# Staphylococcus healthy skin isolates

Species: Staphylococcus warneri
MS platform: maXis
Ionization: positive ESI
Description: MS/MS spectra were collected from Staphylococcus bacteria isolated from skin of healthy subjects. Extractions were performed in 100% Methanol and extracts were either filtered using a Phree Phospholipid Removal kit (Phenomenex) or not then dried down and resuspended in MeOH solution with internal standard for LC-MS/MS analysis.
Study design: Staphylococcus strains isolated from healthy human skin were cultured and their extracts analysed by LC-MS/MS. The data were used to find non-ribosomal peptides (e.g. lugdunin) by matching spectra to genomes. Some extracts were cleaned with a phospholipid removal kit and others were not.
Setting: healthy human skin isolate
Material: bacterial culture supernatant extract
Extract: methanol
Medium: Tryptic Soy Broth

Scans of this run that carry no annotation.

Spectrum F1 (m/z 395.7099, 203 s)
| m/z | rel. int. |
|---|---|
| 376.1936 | 7 |
| 350.2201 | 20 |
| 350.1690 | 9 |
| 319.1441 | 7 |
| 318.1460 | 7 |
| 286.1731 | 13 |
| 274.0870 | 7 |
| 261.1219 | 23 |
| 252.1377 | 8 |
| 252.1217 | 7 |
| 247.1387 | 9 |
| 245.1340 | 15 |
| 238.1380 | 8 |
| 237.1325 | 35 |
| 233.1176 | 9 |
| 231.1604 | 9 |
| 229.1534 | 100 |
| 229.1009 | 17 |
| 227.0921 | 10 |
| 220.1363 | 7 |
| 217.1324 | 17 |
| 212.1007 | 10 |
| 166.0636 | 16 |
| 155.0813 | 12 |
| 136.0726 | 9 |
| 132.1007 | 7 |
| 120.0802 | 10 |
| 116.0712 | 20 |

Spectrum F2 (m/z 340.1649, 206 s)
| m/z | rel. int. |
|---|---|
| 340.1625 | 100 |
| 323.1421 | 9 |
| 299.0482 | 9 |
| 298.1745 | 9 |
| 293.1499 | 7 |
| 272.1757 | 8 |
| 251.1192 | 8 |
| 244.1311 | 8 |
| 242.1440 | 13 |
| 240.0708 | 10 |
| 235.1299 | 20 |
| 234.1189 | 78 |
| 233.1164 | 9 |
| 225.0362 | 8 |
| 215.0853 | 9 |
| 212.0845 | 10 |
| 209.1487 | 10 |
| 207.1061 | 8 |
| 194.1195 | 7 |
| 185.0993 | 9 |
| 170.0453 | 9 |
| 146.0562 | 10 |
| 143.1160 | 7 |
| 132.1026 | 8 |
| 118.0869 | 11 |
| 105.0598 | 9 |
| 105.0373 | 10 |
| 86.0903 | 11 |

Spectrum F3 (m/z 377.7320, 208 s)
| m/z | rel. int. |
|---|---|
| 306.2004 | 16 |
| 292.2054 | 15 |
| 291.1335 | 18 |
| 282.1960 | 34 |
| 272.1800 | 15 |
| 263.1394 | 31 |
| 259.1039 | 15 |
| 252.1170 | 15 |
| 245.1228 | 18 |
| 244.1032 | 13 |
| 229.1550 | 100 |
| 229.0948 | 17 |
| 224.1460 | 16 |
| 223.1098 | 15 |
| 217.1320 | 28 |
| 217.0553 | 15 |
| 197.1129 | 13 |
| 195.1437 | 19 |
| 184.1490 | 14 |
| 183.1445 | 14 |
| 181.1023 | 14 |
| 172.0646 | 14 |
| 169.1038 | 15 |
| 164.0876 | 14 |
| 147.0790 | 21 |
| 129.0860 | 17 |
| 120.0781 | 13 |
| 116.0664 | 17 |

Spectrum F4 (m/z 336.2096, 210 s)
| m/z | rel. int. |
|---|---|
| 315.1845 | 5 |
| 314.1881 | 14 |
| 296.1970 | 19 |
| 294.1760 | 5 |
| 279.1696 | 13 |
| 263.1342 | 10 |
| 245.1271 | 11 |
| 233.1542 | 4 |
| 217.1326 | 22 |
| 217.1013 | 4 |
| 200.1485 | 4 |
| 200.1228 | 4 |
| 199.1421 | 41 |
| 197.1287 | 4 |
| 195.1112 | 37 |
| 194.1419 | 4 |
| 180.1052 | 4 |
| 171.1493 | 58 |
| 167.1190 | 13 |
| 167.0831 | 5 |
| 133.1040 | 4 |
| 132.1030 | 78 |
| 132.0683 | 6 |
| 126.0515 | 8 |
| 121.0844 | 8 |
| 120.0804 | 100 |
| 98.0611 | 14 |
| 86.0977 | 36 |

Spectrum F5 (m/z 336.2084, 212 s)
| m/z | rel. int. |
|---|---|
| 315.1937 | 8 |
| 314.1609 | 19 |
| 297.1987 | 9 |
| 296.1889 | 10 |
| 294.1851 | 10 |
| 263.1302 | 9 |
| 245.1250 | 19 |
| 234.2035 | 8 |
| 233.2233 | 7 |
| 217.1322 | 22 |
| 212.1327 | 7 |
| 201.1207 | 9 |
| 199.1414 | 47 |
| 195.1147 | 19 |
| 188.0634 | 6 |
| 172.1480 | 8 |
| 171.1488 | 70 |
| 171.1143 | 9 |
| 167.1024 | 6 |
| 165.1030 | 9 |
| 133.1045 | 7 |
| 132.1018 | 50 |
| 130.0670 | 10 |
| 126.0517 | 6 |
| 121.0842 | 12 |
| 120.0798 | 100 |
| 87.0561 | 8 |
| 86.0859 | 8 |

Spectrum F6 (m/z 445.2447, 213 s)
| m/z | rel. int. |
|---|---|
| 445.2395 | 7 |
| 408.1973 | 11 |
| 400.2032 | 13 |
| 399.2011 | 32 |
| 384.2416 | 15 |
| 383.2237 | 57 |
| 360.1895 | 11 |
| 337.2189 | 9 |
| 316.1451 | 7 |
| 314.1847 | 9 |
| 313.1495 | 7 |
| 286.1780 | 31 |
| 286.0975 | 7 |
| 269.1553 | 7 |
| 264.1408 | 21 |
| 263.1396 | 71 |
| 245.1249 | 50 |
| 236.1464 | 17 |
| 235.1451 | 88 |
| 229.1519 | 100 |
| 218.1357 | 8 |
| 217.1349 | 27 |
| 183.1494 | 11 |
| 173.1282 | 13 |
| 155.0799 | 19 |
| 136.0759 | 52 |
| 127.0820 | 7 |
| 86.0983 | 17 |

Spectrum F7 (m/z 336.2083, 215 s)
| m/z | rel. int. |
|---|---|
| 321.2372 | 13 |
| 315.2033 | 9 |
| 314.1827 | 21 |
| 296.1903 | 29 |
| 294.1770 | 23 |
| 280.1425 | 9 |
| 279.1660 | 39 |
| 245.1275 | 27 |
| 233.1174 | 11 |
| 228.1408 | 12 |
| 217.1352 | 21 |
| 217.1106 | 15 |
| 201.1158 | 10 |
| 200.1400 | 13 |
| 199.1493 | 41 |
| 199.1142 | 9 |
| 197.1210 | 19 |
| 195.1178 | 14 |
| 195.0729 | 14 |
| 171.1486 | 52 |
| 154.0937 | 9 |
| 133.1000 | 11 |
| 132.1000 | 66 |
| 120.0816 | 100 |
| 116.0688 | 9 |
| 112.0897 | 13 |
| 98.0590 | 11 |
| 97.0916 | 8 |

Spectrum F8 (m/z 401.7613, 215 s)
| m/z | rel. int. |
|---|---|
| 377.2027 | 10 |
| 376.1933 | 22 |
| 365.2446 | 6 |
| 364.2318 | 19 |
| 316.1351 | 8 |
| 291.2105 | 4 |
| 279.1518 | 5 |
| 263.1364 | 4 |
| 262.1431 | 6 |
| 261.1343 | 11 |
| 256.1503 | 4 |
| 252.1517 | 5 |
| 251.1470 | 58 |
| 249.0928 | 8 |
| 244.1268 | 4 |
| 235.0898 | 4 |
| 234.1224 | 14 |
| 230.1557 | 15 |
| 229.1551 | 100 |
| 227.0940 | 6 |
| 223.1572 | 7 |
| 211.1427 | 6 |
| 183.1482 | 15 |
| 166.0606 | 8 |
| 166.0395 | 5 |
| 118.0821 | 7 |
| 116.0715 | 17 |
| 110.0720 | 5 |

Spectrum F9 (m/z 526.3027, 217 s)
| m/z | rel. int. |
|---|---|
| 526.2969 | 100 |
| 433.2968 | 11 |
| 396.2295 | 18 |
| 395.2213 | 20 |
| 384.2256 | 12 |
| 324.1759 | 11 |
| 312.1621 | 22 |
| 312.1239 | 11 |
| 286.1716 | 11 |
| 268.1398 | 9 |
| 267.1478 | 13 |
| 264.1297 | 12 |
| 263.1387 | 11 |
| 252.1296 | 19 |
| 245.1148 | 11 |
| 239.1076 | 11 |
| 236.1422 | 32 |
| 235.1513 | 13 |
| 230.1066 | 12 |
| 229.1533 | 48 |
| 227.1578 | 39 |
| 219.1124 | 16 |
| 215.1361 | 33 |
| 172.0917 | 10 |
| 171.0878 | 17 |
| 167.0702 | 14 |
| 129.1039 | 12 |
| 89.0475 | 10 |

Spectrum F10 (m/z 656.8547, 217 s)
| m/z | rel. int. |
|---|---|
| 654.3951 | 17 |
| 653.3953 | 28 |
| 584.3385 | 20 |
| 583.3231 | 59 |
| 532.2377 | 62 |
| 472.2882 | 18 |
| 455.2504 | 19 |
| 427.2696 | 27 |
| 365.2156 | 19 |
| 360.1920 | 17 |
| 343.1754 | 19 |
| 342.1846 | 22 |
| 326.2075 | 23 |
| 245.1213 | 40 |
| 244.1287 | 100 |
| 243.1353 | 27 |
| 230.1121 | 81 |
| 229.1516 | 39 |
| 228.1350 | 22 |
| 228.1015 | 21 |
| 227.1020 | 32 |
| 226.1153 | 17 |
| 217.1310 | 29 |
| 208.0787 | 17 |
| 207.0797 | 71 |
| 199.1453 | 19 |
| 185.1631 | 25 |
| 104.0543 | 64 |

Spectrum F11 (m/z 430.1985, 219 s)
| m/z | rel. int. |
|---|---|
| 414.1447 | 6 |
| 324.1083 | 7 |
| 316.1573 | 7 |
| 313.1735 | 9 |
| 313.1500 | 10 |
| 312.1686 | 6 |
| 301.1050 | 9 |
| 299.1031 | 60 |
| 298.1732 | 34 |
| 296.1047 | 11 |
| 281.0923 | 8 |
| 277.1693 | 7 |
| 271.1120 | 16 |
| 239.1183 | 6 |
| 236.1386 | 8 |
| 230.1572 | 19 |
| 229.1500 | 100 |
| 227.1511 | 8 |
| 223.1547 | 7 |
| 215.0856 | 6 |
| 202.0483 | 16 |
| 195.1091 | 8 |
| 176.0503 | 11 |
| 174.0542 | 9 |
| 170.0786 | 6 |
| 163.1118 | 7 |
| 116.0723 | 17 |
| 113.0673 | 7 |

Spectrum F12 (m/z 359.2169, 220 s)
| m/z | rel. int. |
|---|---|
| 345.1515 | 23 |
| 336.2338 | 23 |
| 307.1794 | 27 |
| 297.1404 | 32 |
| 287.1676 | 25 |
| 279.1417 | 75 |
| 261.1425 | 31 |
| 251.1340 | 54 |
| 250.1395 | 23 |
| 244.1301 | 35 |
| 234.1532 | 27 |
| 233.1427 | 50 |
| 233.1197 | 25 |
| 231.1087 | 30 |
| 230.1520 | 40 |
| 230.1346 | 25 |
| 229.1561 | 100 |
| 229.1386 | 66 |
| 229.0785 | 29 |
| 212.1271 | 44 |
| 211.1781 | 31 |
| 200.0816 | 31 |
| 186.0882 | 29 |
| 167.0651 | 25 |
| 166.0599 | 25 |
| 147.1139 | 26 |
| 116.0700 | 90 |
| 110.0747 | 23 |

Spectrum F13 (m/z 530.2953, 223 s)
| m/z | rel. int. |
|---|---|
| 530.2939 | 45 |
| 497.1995 | 6 |
| 410.2082 | 6 |
| 399.2032 | 6 |
| 371.2235 | 5 |
| 344.1732 | 5 |
| 302.1462 | 10 |
| 284.1442 | 7 |
| 263.1429 | 7 |
| 245.1193 | 11 |
| 245.0883 | 6 |
| 244.1263 | 13 |
| 236.1330 | 5 |
| 235.1108 | 6 |
| 233.1362 | 5 |
| 230.1571 | 14 |
| 229.1528 | 100 |
| 227.1527 | 7 |
| 215.1343 | 11 |
| 213.1502 | 7 |
| 212.0934 | 5 |
| 197.1308 | 13 |
| 185.1305 | 5 |
| 183.1492 | 13 |
| 171.1393 | 5 |
| 155.0812 | 11 |
| 127.0877 | 10 |
| 116.0710 | 11 |

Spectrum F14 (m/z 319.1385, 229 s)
| m/z | rel. int. |
|---|---|
| 319.1388 | 100 |
| 277.1291 | 53 |
| 277.0796 | 7 |
| 273.1046 | 5 |
| 272.1264 | 5 |
| 234.1314 | 7 |
| 233.1358 | 5 |
| 232.1229 | 4 |
| 231.1208 | 33 |
| 208.9542 | 6 |
| 205.0714 | 6 |
| 204.0722 | 7 |
| 203.1312 | 5 |
| 201.0934 | 5 |
| 180.0825 | 7 |
| 171.0796 | 7 |
| 163.0428 | 6 |
| 159.1135 | 7 |
| 108.0490 | 7 |
| 103.0541 | 7 |

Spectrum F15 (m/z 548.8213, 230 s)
| m/z | rel. int. |
|---|---|
| 526.3113 | 16 |
| 525.2993 | 29 |
| 508.2776 | 28 |
| 481.2594 | 15 |
| 475.2643 | 17 |
| 474.2653 | 31 |
| 473.2695 | 100 |
| 409.2133 | 17 |
| 396.2702 | 17 |
| 376.2279 | 14 |
| 360.1909 | 50 |
| 314.1820 | 25 |
| 310.1557 | 13 |
| 296.1985 | 16 |
| 279.1613 | 20 |
| 264.1418 | 19 |
| 264.1211 | 14 |
| 263.1304 | 20 |
| 245.1250 | 23 |
| 230.1123 | 47 |
| 229.1537 | 68 |
| 217.1312 | 27 |
| 202.1219 | 29 |
| 197.1260 | 22 |
| 185.1642 | 23 |
| 184.1064 | 13 |
| 169.1357 | 45 |
| 116.0679 | 14 |

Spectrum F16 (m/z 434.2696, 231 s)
| m/z | rel. int. |
|---|---|
| 396.2733 | 25 |
| 395.2622 | 69 |
| 395.1604 | 12 |
| 393.2519 | 16 |
| 368.2848 | 10 |
| 367.2766 | 14 |
| 365.2633 | 13 |
| 342.1844 | 18 |
| 316.0841 | 9 |
| 297.1970 | 12 |
| 296.1961 | 75 |
| 296.1649 | 14 |
| 294.1848 | 14 |
| 279.1703 | 25 |
| 268.1519 | 9 |
| 230.1588 | 10 |
| 229.1483 | 25 |
| 217.1319 | 10 |
| 215.1306 | 11 |
| 197.1246 | 100 |
| 195.1137 | 14 |
| 181.0798 | 9 |
| 171.1497 | 12 |
| 169.1315 | 71 |
| 158.0603 | 8 |
| 132.1006 | 52 |
| 120.0793 | 10 |
| 86.0967 | 12 |

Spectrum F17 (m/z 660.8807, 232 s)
| m/z | rel. int. |
|---|---|
| 659.3456 | 14 |
| 627.3459 | 20 |
| 583.3253 | 26 |
| 536.2717 | 16 |
| 455.2662 | 30 |
| 396.2574 | 23 |
| 395.2630 | 30 |
| 383.2270 | 13 |
| 376.1882 | 34 |
| 344.1817 | 100 |
| 342.1808 | 27 |
| 326.1713 | 14 |
| 296.1938 | 17 |
| 287.1764 | 15 |
| 286.1643 | 22 |
| 261.1197 | 17 |
| 255.1094 | 23 |
| 245.1181 | 48 |
| 244.1314 | 28 |
| 230.1141 | 18 |
| 229.1534 | 36 |
| 229.1126 | 24 |
| 227.1035 | 33 |
| 217.1363 | 20 |
| 199.1057 | 25 |
| 197.1305 | 28 |
| 171.1122 | 14 |
| 169.1305 | 22 |

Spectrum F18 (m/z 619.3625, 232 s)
| m/z | rel. int. |
|---|---|
| 585.3270 | 10 |
| 583.3223 | 24 |
| 477.9960 | 10 |
| 455.2630 | 23 |
| 427.2647 | 9 |
| 409.2804 | 11 |
| 358.2039 | 12 |
| 345.1786 | 20 |
| 344.1810 | 100 |
| 342.1813 | 28 |
| 326.2164 | 11 |
| 326.1635 | 17 |
| 313.2282 | 17 |
| 312.2265 | 66 |
| 245.1251 | 15 |
| 244.1306 | 9 |
| 230.1580 | 9 |
| 229.1551 | 24 |
| 229.1154 | 14 |
| 227.1021 | 49 |
| 217.1321 | 13 |
| 214.1642 | 19 |
| 213.1603 | 48 |
| 213.1292 | 11 |
| 199.1039 | 25 |
| 185.1614 | 30 |
| 183.1099 | 11 |
| 167.1161 | 9 |

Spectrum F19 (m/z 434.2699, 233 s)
| m/z | rel. int. |
|---|---|
| 396.2707 | 47 |
| 395.2650 | 93 |
| 393.2529 | 39 |
| 376.2300 | 26 |
| 367.2715 | 26 |
| 313.1774 | 32 |
| 299.1787 | 32 |
| 296.1928 | 44 |
| 293.1930 | 33 |
| 284.1665 | 28 |
| 279.1653 | 41 |
| 275.2015 | 26 |
| 272.1699 | 38 |
| 271.1376 | 29 |
| 268.1940 | 25 |
| 257.1333 | 27 |
| 237.0466 | 30 |
| 229.1619 | 36 |
| 199.1404 | 30 |
| 197.1281 | 76 |
| 195.1100 | 44 |
| 169.1319 | 100 |
| 132.1014 | 51 |
| 120.0810 | 65 |
| 118.0876 | 29 |
| 116.0741 | 48 |
| 110.0729 | 26 |
| 86.0935 | 26 |

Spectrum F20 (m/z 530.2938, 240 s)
| m/z | rel. int. |
|---|---|
| 530.2908 | 94 |
| 528.2365 | 19 |
| 511.2615 | 14 |
| 437.7205 | 15 |
| 416.1685 | 17 |
| 399.2638 | 17 |
| 356.1953 | 16 |
| 342.2217 | 14 |
| 341.1731 | 16 |
| 325.1507 | 14 |
| 308.1991 | 17 |
| 304.1549 | 15 |
| 302.1454 | 16 |
| 299.1161 | 13 |
| 285.1516 | 15 |
| 274.1209 | 14 |
| 273.0810 | 16 |
| 269.1706 | 15 |
| 255.1058 | 34 |
| 244.1213 | 24 |
| 229.1511 | 100 |
| 228.1443 | 28 |
| 227.1131 | 34 |
| 226.0884 | 18 |
| 183.1433 | 14 |
| 155.0850 | 16 |
| 127.0915 | 19 |
| 116.0690 | 33 |

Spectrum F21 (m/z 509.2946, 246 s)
| m/z | rel. int. |
|---|---|
| 509.2922 | 35 |
| 507.2394 | 8 |
| 490.2548 | 6 |
| 414.6675 | 5 |
| 399.1682 | 10 |
| 395.2350 | 38 |
| 394.2278 | 54 |
| 366.2379 | 28 |
| 326.1888 | 13 |
| 298.1632 | 6 |
| 287.1685 | 6 |
| 282.1500 | 18 |
| 281.1503 | 100 |
| 263.0863 | 5 |
| 255.1120 | 12 |
| 254.1167 | 8 |
| 250.1208 | 8 |
| 244.0770 | 5 |
| 233.1340 | 6 |
| 229.1539 | 20 |
| 227.1185 | 8 |
| 219.1115 | 6 |
| 201.0845 | 6 |
| 189.1055 | 6 |
| 184.1600 | 6 |
| 173.0638 | 5 |
| 116.0758 | 11 |
| 89.0564 | 5 |

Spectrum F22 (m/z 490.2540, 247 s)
| m/z | rel. int. |
|---|---|
| 490.2486 | 19 |
| 409.2780 | 11 |
| 400.2090 | 7 |
| 376.0954 | 7 |
| 375.0890 | 7 |
| 360.1602 | 8 |
| 359.2129 | 9 |
| 359.1605 | 7 |
| 348.2046 | 8 |
| 306.1255 | 7 |
| 294.1156 | 7 |
| 280.1469 | 9 |
| 263.1268 | 10 |
| 262.1232 | 13 |
| 261.1049 | 10 |
| 251.1353 | 7 |
| 230.1553 | 8 |
| 229.1515 | 100 |
| 225.1662 | 8 |
| 211.1415 | 7 |
| 197.1203 | 7 |
| 194.1188 | 7 |
| 183.0630 | 7 |
| 178.0945 | 7 |
| 172.1538 | 7 |
| 168.1178 | 8 |
| 136.0734 | 10 |
| 132.1042 | 6 |

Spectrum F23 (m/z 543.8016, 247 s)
| m/z | rel. int. |
|---|---|
| 542.2435 | 6 |
| 507.9971 | 5 |
| 505.2572 | 5 |
| 475.2397 | 6 |
| 474.2763 | 7 |
| 444.2677 | 5 |
| 409.2094 | 6 |
| 382.1184 | 6 |
| 376.2251 | 5 |
| 365.1611 | 6 |
| 364.1637 | 7 |
| 342.1828 | 9 |
| 337.1610 | 7 |
| 310.1451 | 7 |
| 262.1335 | 6 |
| 261.1573 | 5 |
| 261.1275 | 7 |
| 245.1313 | 7 |
| 245.1035 | 11 |
| 235.1122 | 7 |
| 233.1358 | 15 |
| 230.1453 | 8 |
| 229.1529 | 25 |
| 215.1373 | 5 |
| 211.1450 | 6 |
| 183.1491 | 12 |
| 120.0561 | 10 |
| 116.0713 | 100 |

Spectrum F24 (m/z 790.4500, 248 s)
| m/z | rel. int. |
|---|---|
| 788.3771 | 32 |
| 698.3922 | 33 |
| 651.3475 | 31 |
| 646.3894 | 29 |
| 427.2578 | 61 |
| 400.1880 | 39 |
| 399.1827 | 26 |
| 393.1630 | 26 |
| 383.2271 | 39 |
| 360.1951 | 27 |
| 354.1483 | 30 |
| 353.1441 | 26 |
| 326.2009 | 33 |
| 283.1357 | 30 |
| 283.1007 | 28 |
| 245.1231 | 40 |
| 244.0978 | 42 |
| 233.1312 | 47 |
| 231.1142 | 38 |
| 230.1121 | 29 |
| 229.1520 | 61 |
| 213.1651 | 35 |
| 212.1413 | 28 |
| 199.1073 | 50 |
| 185.1649 | 100 |
| 183.1490 | 25 |
| 166.0856 | 47 |
| 120.0848 | 44 |

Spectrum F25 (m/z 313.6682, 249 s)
| m/z | rel. int. |
|---|---|
| 303.1458 | 3 |
| 302.1308 | 9 |
| 301.1267 | 45 |
| 296.2328 | 2 |
| 295.2291 | 3 |
| 274.1345 | 8 |
| 273.1325 | 100 |
| 256.1301 | 3 |
| 237.2184 | 2 |
| 231.0813 | 3 |
| 211.1374 | 4 |
| 207.0567 | 4 |
| 206.0532 | 16 |
| 200.1605 | 9 |
| 189.0476 | 2 |
| 188.0455 | 6 |
| 183.1452 | 12 |
| 183.1054 | 3 |
| 179.0620 | 3 |
| 178.0586 | 11 |
| 160.0500 | 7 |
| 160.0266 | 3 |
| 116.0701 | 66 |
| 86.0926 | 3 |

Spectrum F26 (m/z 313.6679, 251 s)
| m/z | rel. int. |
|---|---|
| 302.1363 | 11 |
| 301.1297 | 83 |
| 296.2161 | 6 |
| 295.2265 | 21 |
| 277.2182 | 15 |
| 274.1366 | 18 |
| 273.1343 | 93 |
| 272.7274 | 7 |
| 229.1521 | 8 |
| 217.0579 | 6 |
| 211.1430 | 16 |
| 208.1278 | 6 |
| 206.0550 | 15 |
| 206.0299 | 7 |
| 200.1482 | 8 |
| 196.0515 | 7 |
| 189.1060 | 6 |
| 188.0484 | 11 |
| 184.1565 | 7 |
| 183.1490 | 10 |
| 178.0592 | 19 |
| 162.0711 | 6 |
| 160.0535 | 8 |
| 117.0708 | 14 |
| 116.0719 | 100 |
| 116.0480 | 5 |
| 86.1019 | 8 |
| 86.0877 | 5 |

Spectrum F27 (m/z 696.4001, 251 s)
| m/z | rel. int. |
|---|---|
| 696.4014 | 70 |
| 694.3843 | 18 |
| 630.8592 | 19 |
| 569.3365 | 18 |
| 516.2426 | 21 |
| 415.2527 | 30 |
| 414.2475 | 24 |
| 387.1865 | 24 |
| 369.1808 | 23 |
| 344.1795 | 20 |
| 326.1980 | 18 |
| 320.1233 | 34 |
| 284.1562 | 85 |
| 278.1942 | 18 |
| 274.1237 | 19 |
| 266.1482 | 49 |
| 245.1175 | 69 |
| 244.1280 | 24 |
| 229.1549 | 100 |
| 215.1366 | 21 |
| 201.1276 | 18 |
| 195.1137 | 21 |
| 187.1432 | 69 |
| 183.1167 | 19 |
| 173.1278 | 20 |
| 159.0950 | 24 |
| 118.0891 | 24 |
| 86.0968 | 28 |

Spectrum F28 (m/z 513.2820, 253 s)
| m/z | rel. int. |
|---|---|
| 486.2542 | 18 |
| 387.3116 | 18 |
| 381.1651 | 30 |
| 355.1510 | 30 |
| 352.1956 | 24 |
| 346.1220 | 22 |
| 344.1458 | 21 |
| 342.2080 | 22 |
| 327.2233 | 28 |
| 291.1275 | 20 |
| 284.1387 | 20 |
| 273.1112 | 18 |
| 249.0629 | 19 |
| 247.1502 | 25 |
| 246.1278 | 18 |
| 246.1105 | 17 |
| 245.1145 | 100 |
| 229.1554 | 52 |
| 215.1356 | 48 |
| 198.1292 | 18 |
| 171.1496 | 31 |
| 164.0770 | 20 |
| 162.0991 | 18 |
| 133.0884 | 22 |
| 133.0586 | 21 |
| 103.0424 | 25 |
| 101.0618 | 22 |
| 86.0926 | 28 |

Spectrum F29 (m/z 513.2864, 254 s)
| m/z | rel. int. |
|---|---|
| 493.2724 | 20 |
| 484.2753 | 23 |
| 468.1494 | 20 |
| 465.3041 | 20 |
| 455.2770 | 22 |
| 414.2182 | 22 |
| 410.2022 | 20 |
| 343.1819 | 36 |
| 340.1000 | 24 |
| 302.1629 | 22 |
| 286.0604 | 22 |
| 283.0907 | 26 |
| 280.1296 | 21 |
| 277.1117 | 24 |
| 249.1731 | 21 |
| 247.0652 | 21 |
| 245.1172 | 100 |
| 244.1286 | 35 |
| 229.1594 | 30 |
| 215.1365 | 21 |
| 209.1677 | 21 |
| 199.1693 | 21 |
| 199.1427 | 43 |
| 187.1114 | 20 |
| 181.1326 | 29 |
| 172.1516 | 26 |
| 169.1296 | 24 |
| 116.0673 | 25 |

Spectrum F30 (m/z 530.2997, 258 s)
| m/z | rel. int. |
|---|---|
| 530.2999 | 67 |
| 448.2487 | 12 |
| 437.2329 | 12 |
| 414.2655 | 13 |
| 397.2804 | 12 |
| 391.0539 | 13 |
| 379.1416 | 14 |
| 343.2126 | 12 |
| 325.2073 | 12 |
| 318.0914 | 13 |
| 299.1321 | 14 |
| 265.1717 | 27 |
| 264.1628 | 72 |
| 255.1059 | 12 |
| 253.1526 | 13 |
| 230.1566 | 27 |
| 229.1532 | 100 |
| 228.1324 | 18 |
| 215.1407 | 18 |
| 213.1273 | 18 |
| 167.0914 | 12 |
| 166.0896 | 58 |
| 159.1104 | 15 |
| 157.1320 | 15 |
| 155.0777 | 26 |
| 116.0735 | 22 |
| 116.0498 | 13 |
| 89.0633 | 24 |

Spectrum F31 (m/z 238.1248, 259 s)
| m/z | rel. int. |
|---|---|
| 238.1281 | 100 |
| 191.0211 | 5 |
| 163.0749 | 12 |
| 114.9108 | 10 |
| 111.1120 | 10 |

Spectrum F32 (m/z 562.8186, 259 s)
| m/z | rel. int. |
|---|---|
| 559.3184 | 15 |
| 472.2898 | 28 |
| 455.2684 | 27 |
| 368.2109 | 18 |
| 344.2059 | 21 |
| 344.1817 | 28 |
| 342.1689 | 19 |
| 304.1529 | 19 |
| 286.1489 | 20 |
| 259.1428 | 18 |
| 245.1232 | 17 |
| 245.0615 | 19 |
| 244.1268 | 19 |
| 235.1474 | 14 |
| 230.1530 | 21 |
| 229.1533 | 100 |
| 224.0793 | 16 |
| 217.1190 | 26 |
| 204.0629 | 20 |
| 200.1109 | 16 |
| 199.1079 | 29 |
| 185.1419 | 15 |
| 179.0836 | 19 |
| 171.1442 | 35 |
| 138.0672 | 16 |
| 118.0885 | 29 |
| 116.0691 | 37 |
| 116.0519 | 19 |

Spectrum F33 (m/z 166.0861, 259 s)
| m/z | rel. int. |
|---|---|
| 138.1241 | 76 |
| 120.0494 | 57 |
| 110.0570 | 98 |
| 108.0505 | 19 |
| 96.0795 | 100 |

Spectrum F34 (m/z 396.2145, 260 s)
| m/z | rel. int. |
|---|---|
| 394.1655 | 24 |
| 394.1417 | 8 |
| 368.2306 | 10 |
| 366.1708 | 10 |
| 353.1365 | 13 |
| 326.1349 | 8 |
| 325.1215 | 18 |
| 297.1600 | 8 |
| 294.1149 | 7 |
| 273.1299 | 14 |
| 266.1202 | 9 |
| 259.0627 | 15 |
| 259.0376 | 10 |
| 258.1216 | 9 |
| 258.0509 | 15 |
| 257.1099 | 8 |
| 244.1521 | 8 |
| 242.0735 | 10 |
| 237.1527 | 8 |
| 235.0984 | 15 |
| 231.1240 | 19 |
| 229.1552 | 100 |
| 211.1448 | 9 |
| 210.1361 | 10 |
| 183.1337 | 10 |
| 181.0800 | 8 |
| 132.1037 | 9 |
| 103.0533 | 8 |

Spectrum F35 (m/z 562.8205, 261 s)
| m/z | rel. int. |
|---|---|
| 472.2281 | 21 |
| 465.2469 | 21 |
| 455.2677 | 20 |
| 427.2786 | 37 |
| 378.7302 | 25 |
| 350.0847 | 23 |
| 345.1826 | 43 |
| 344.1781 | 100 |
| 343.1725 | 19 |
| 342.1720 | 21 |
| 306.1564 | 23 |
| 301.1663 | 19 |
| 296.1888 | 19 |
| 269.1367 | 20 |
| 245.1183 | 71 |
| 239.1536 | 25 |
| 230.1493 | 19 |
| 229.1532 | 69 |
| 225.0707 | 23 |
| 217.1316 | 22 |
| 199.1447 | 88 |
| 195.1136 | 20 |
| 172.1561 | 20 |
| 171.1501 | 29 |
| 166.0892 | 18 |
| 118.0800 | 39 |
| 104.0563 | 23 |
| 87.1013 | 18 |

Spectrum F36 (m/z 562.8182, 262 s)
| m/z | rel. int. |
|---|---|
| 427.2766 | 53 |
| 419.2245 | 23 |
| 383.2311 | 22 |
| 375.2364 | 23 |
| 361.1884 | 37 |
| 358.2066 | 23 |
| 345.1935 | 66 |
| 344.1792 | 84 |
| 344.1462 | 24 |
| 342.1758 | 100 |
| 310.2245 | 24 |
| 295.1683 | 22 |
| 292.1641 | 30 |
| 256.1653 | 24 |
| 245.1149 | 33 |
| 230.1017 | 31 |
| 229.1532 | 48 |
| 229.1161 | 38 |
| 229.0730 | 22 |
| 227.1039 | 44 |
| 217.1372 | 59 |
| 203.1260 | 21 |
| 199.1410 | 31 |
| 199.1070 | 32 |
| 195.1165 | 32 |
| 171.1457 | 41 |
| 118.0856 | 60 |
| 116.0742 | 26 |

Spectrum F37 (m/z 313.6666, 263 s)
| m/z | rel. int. |
|---|---|
| 302.1322 | 7 |
| 301.1292 | 54 |
| 301.0878 | 3 |
| 275.1335 | 5 |
| 274.1334 | 16 |
| 273.1326 | 97 |
| 259.1179 | 4 |
| 251.1913 | 2 |
| 239.1439 | 5 |
| 232.0890 | 5 |
| 231.1182 | 13 |
| 231.0808 | 7 |
| 211.1425 | 13 |
| 207.0587 | 2 |
| 206.0521 | 8 |
| 205.0564 | 4 |
| 203.1277 | 6 |
| 188.0424 | 9 |
| 186.0936 | 4 |
| 183.1468 | 14 |
| 176.0649 | 3 |
| 148.0700 | 3 |
| 139.0832 | 2 |
| 127.0901 | 3 |
| 117.0759 | 7 |
| 117.0502 | 3 |
| 116.0703 | 100 |
| 91.0237 | 3 |

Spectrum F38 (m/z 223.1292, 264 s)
| m/z | rel. int. |
|---|---|
| 223.1315 | 100 |
| 191.0027 | 15 |
| 188.1455 | 21 |
| 122.0885 | 23 |

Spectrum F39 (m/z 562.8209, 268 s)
| m/z | rel. int. |
|---|---|
| 541.3000 | 25 |
| 534.2471 | 23 |
| 461.1418 | 24 |
| 459.7231 | 25 |
| 427.2646 | 44 |
| 418.1783 | 25 |
| 345.1856 | 45 |
| 345.1539 | 25 |
| 344.1783 | 100 |
| 342.1649 | 31 |
| 311.2089 | 24 |
| 275.1332 | 24 |
| 247.1257 | 34 |
| 242.0811 | 24 |
| 240.1320 | 25 |
| 229.1506 | 27 |
| 229.1161 | 30 |
| 227.1005 | 47 |
| 217.1223 | 24 |
| 217.0708 | 22 |
| 211.1408 | 22 |
| 199.1418 | 68 |
| 199.1041 | 50 |
| 197.1269 | 24 |
| 171.1448 | 32 |
| 170.1236 | 25 |
| 167.1216 | 23 |
| 118.0913 | 59 |

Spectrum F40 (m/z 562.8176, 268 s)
| m/z | rel. int. |
|---|---|
| 561.2935 | 33 |
| 560.2779 | 39 |
| 560.2299 | 28 |
| 538.3035 | 31 |
| 474.2337 | 32 |
| 455.2584 | 62 |
| 361.1823 | 33 |
| 344.1837 | 100 |
| 329.1209 | 26 |
| 296.2012 | 30 |
| 273.1263 | 26 |
| 269.1011 | 29 |
| 257.1467 | 32 |
| 245.1263 | 36 |
| 241.0970 | 38 |
| 229.1591 | 96 |
| 229.1186 | 36 |
| 227.0995 | 88 |
| 211.1364 | 27 |
| 199.1488 | 41 |
| 199.1119 | 58 |
| 173.1276 | 31 |
| 171.1466 | 29 |
| 168.1586 | 26 |
| 144.0799 | 37 |
| 133.0864 | 31 |
| 118.0903 | 34 |
| 100.0711 | 24 |

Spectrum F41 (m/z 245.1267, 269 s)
| m/z | rel. int. |
|---|---|
| 245.1230 | 100 |
| 242.1289 | 3 |
| 228.9071 | 5 |
| 199.1627 | 11 |
| 198.1510 | 12 |
| 178.0712 | 15 |
| 176.0668 | 14 |
| 170.1598 | 20 |
| 148.0226 | 11 |
| 132.0984 | 20 |
| 98.0625 | 16 |

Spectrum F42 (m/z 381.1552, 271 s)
| m/z | rel. int. |
|---|---|
| 381.1543 | 100 |
| 352.2566 | 6 |
| 352.1359 | 10 |
| 335.1811 | 8 |
| 335.1522 | 5 |
| 296.1293 | 7 |
| 281.1465 | 7 |
| 276.1649 | 7 |
| 273.1321 | 6 |
| 271.1951 | 5 |
| 251.1922 | 6 |
| 249.0261 | 5 |
| 245.1228 | 10 |
| 229.1571 | 8 |
| 217.1351 | 8 |
| 207.0670 | 12 |
| 182.0794 | 5 |
| 181.0905 | 6 |
| 175.1337 | 5 |
| 171.0835 | 7 |
| 170.1330 | 6 |
| 131.0690 | 9 |
| 126.0569 | 9 |
| 119.0904 | 7 |
| 118.0906 | 10 |
| 109.0411 | 8 |
| 106.0322 | 20 |
| 105.0338 | 47 |

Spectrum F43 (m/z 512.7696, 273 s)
| m/z | rel. int. |
|---|---|
| 486.2745 | 13 |
| 474.3094 | 14 |
| 427.2702 | 14 |
| 417.1888 | 11 |
| 392.2287 | 13 |
| 341.0337 | 11 |
| 326.2148 | 10 |
| 295.1644 | 20 |
| 273.1419 | 15 |
| 258.1410 | 12 |
| 246.1107 | 15 |
| 245.1121 | 100 |
| 232.1204 | 10 |
| 223.1327 | 12 |
| 219.1086 | 9 |
| 217.1189 | 10 |
| 213.1613 | 10 |
| 209.0773 | 10 |
| 199.1488 | 38 |
| 199.1293 | 15 |
| 199.0721 | 10 |
| 195.1477 | 13 |
| 181.1071 | 11 |
| 172.1603 | 11 |
| 154.9368 | 12 |
| 132.0974 | 10 |
| 116.0683 | 10 |
| 103.0677 | 11 |

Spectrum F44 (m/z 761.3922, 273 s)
| m/z | rel. int. |
|---|---|
| 761.3967 | 100 |
| 759.3896 | 51 |
| 758.3994 | 46 |
| 682.8232 | 20 |
| 649.3143 | 34 |
| 648.3228 | 18 |
| 588.3048 | 27 |
| 558.2748 | 22 |
| 512.1897 | 21 |
| 481.2084 | 24 |
| 420.1640 | 18 |
| 380.1495 | 19 |
| 360.2025 | 21 |
| 348.1832 | 19 |
| 346.1775 | 17 |
| 344.1721 | 57 |
| 245.1357 | 16 |
| 245.1166 | 21 |
| 244.1281 | 23 |
| 243.0657 | 17 |
| 229.1565 | 32 |
| 229.1179 | 19 |
| 227.1099 | 20 |
| 217.1245 | 26 |
| 213.1131 | 17 |
| 206.1068 | 16 |
| 161.0753 | 21 |
| 118.0867 | 18 |

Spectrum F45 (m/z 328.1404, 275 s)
| m/z | rel. int. |
|---|---|
| 328.1390 | 19 |
| 311.1207 | 25 |
| 310.1261 | 45 |
| 310.0927 | 29 |
| 299.1370 | 17 |
| 298.1390 | 28 |
| 298.1136 | 26 |
| 287.0999 | 20 |
| 286.1458 | 17 |
| 285.2826 | 40 |
| 269.1201 | 17 |
| 268.1185 | 40 |
| 267.2423 | 17 |
| 245.1310 | 17 |
| 244.1224 | 100 |
| 238.1071 | 19 |
| 232.1112 | 49 |
| 227.0928 | 37 |
| 222.0853 | 25 |
| 213.1390 | 16 |
| 202.0898 | 22 |
| 197.1238 | 19 |
| 197.0087 | 16 |
| 185.1597 | 62 |
| 179.0502 | 23 |
| 169.1303 | 18 |
| 130.1044 | 17 |
| 120.0632 | 23 |

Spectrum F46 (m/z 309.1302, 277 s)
| m/z | rel. int. |
|---|---|
| 309.1294 | 100 |
| 292.2041 | 20 |
| 279.1995 | 20 |
| 265.0972 | 21 |
| 260.1043 | 17 |
| 249.7604 | 11 |
| 236.0947 | 22 |
| 203.8128 | 11 |
| 183.0607 | 19 |
| 177.1304 | 27 |

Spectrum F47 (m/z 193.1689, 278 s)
| m/z | rel. int. |
|---|---|
| 193.1668 | 100 |
| 137.1082 | 11 |
| 124.6395 | 3 |

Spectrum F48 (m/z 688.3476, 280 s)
| m/z | rel. int. |
|---|---|
| 688.3435 | 24 |
| 632.3190 | 20 |
| 573.2860 | 50 |
| 573.2513 | 21 |
| 461.1902 | 15 |
| 363.1440 | 57 |
| 336.1529 | 45 |
| 335.1518 | 87 |
| 327.2174 | 18 |
| 326.2106 | 100 |
| 326.1777 | 24 |
| 269.0641 | 17 |
| 268.0737 | 23 |
| 250.0574 | 15 |
| 248.1555 | 16 |
| 247.1305 | 14 |
| 244.1308 | 14 |
| 243.1419 | 16 |
| 240.0694 | 23 |
| 235.1097 | 19 |
| 229.1529 | 18 |
| 222.0640 | 19 |
| 217.0872 | 13 |
| 213.0829 | 16 |
| 184.0744 | 20 |
| 183.1528 | 40 |
| 133.0855 | 17 |
| 80.0496 | 13 |

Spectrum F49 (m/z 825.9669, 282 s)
| m/z | rel. int. |
|---|---|
| 825.9606 | 100 |
| 821.7512 | 12 |
| 688.3190 | 10 |
| 578.9743 | 17 |
| 559.9343 | 11 |
| 546.3306 | 12 |
| 455.1833 | 12 |
| 455.1494 | 13 |
| 398.0854 | 11 |
| 383.2422 | 17 |
| 383.2128 | 12 |
| 346.9246 | 12 |
| 329.3877 | 11 |
| 327.1216 | 12 |
| 326.1961 | 21 |
| 321.0702 | 12 |
| 271.0670 | 14 |
| 263.9044 | 13 |
| 255.1089 | 20 |
| 253.0482 | 18 |
| 238.1233 | 19 |
| 230.1061 | 18 |
| 229.1511 | 14 |
| 183.1481 | 20 |
| 173.1100 | 19 |
| 171.1142 | 20 |
| 170.1346 | 16 |
| 116.0724 | 15 |

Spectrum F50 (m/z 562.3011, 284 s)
| m/z | rel. int. |
|---|---|
| 553.3121 | 13 |
| 546.1767 | 17 |
| 539.2791 | 24 |
| 463.7590 | 14 |
| 457.2319 | 14 |
| 455.2672 | 21 |
| 392.2203 | 17 |
| 361.1966 | 28 |
| 344.1812 | 100 |
| 298.1470 | 17 |
| 296.1628 | 25 |
| 295.1484 | 34 |
| 271.0959 | 13 |
| 245.1249 | 22 |
| 245.0679 | 18 |
| 235.1185 | 16 |
| 229.1544 | 16 |
| 227.1035 | 33 |
| 213.0911 | 13 |
| 199.1539 | 15 |
| 199.1109 | 27 |
| 193.1160 | 13 |
| 192.1087 | 15 |
| 187.1030 | 23 |
| 170.1185 | 15 |
| 169.1343 | 17 |
| 118.0597 | 17 |
| 102.0722 | 14 |

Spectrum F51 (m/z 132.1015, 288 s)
| m/z | rel. int. |
|---|---|
| 132.1040 | 100 |
| 90.9042 | 9 |
| 87.1047 | 20 |
| 86.0975 | 54 |
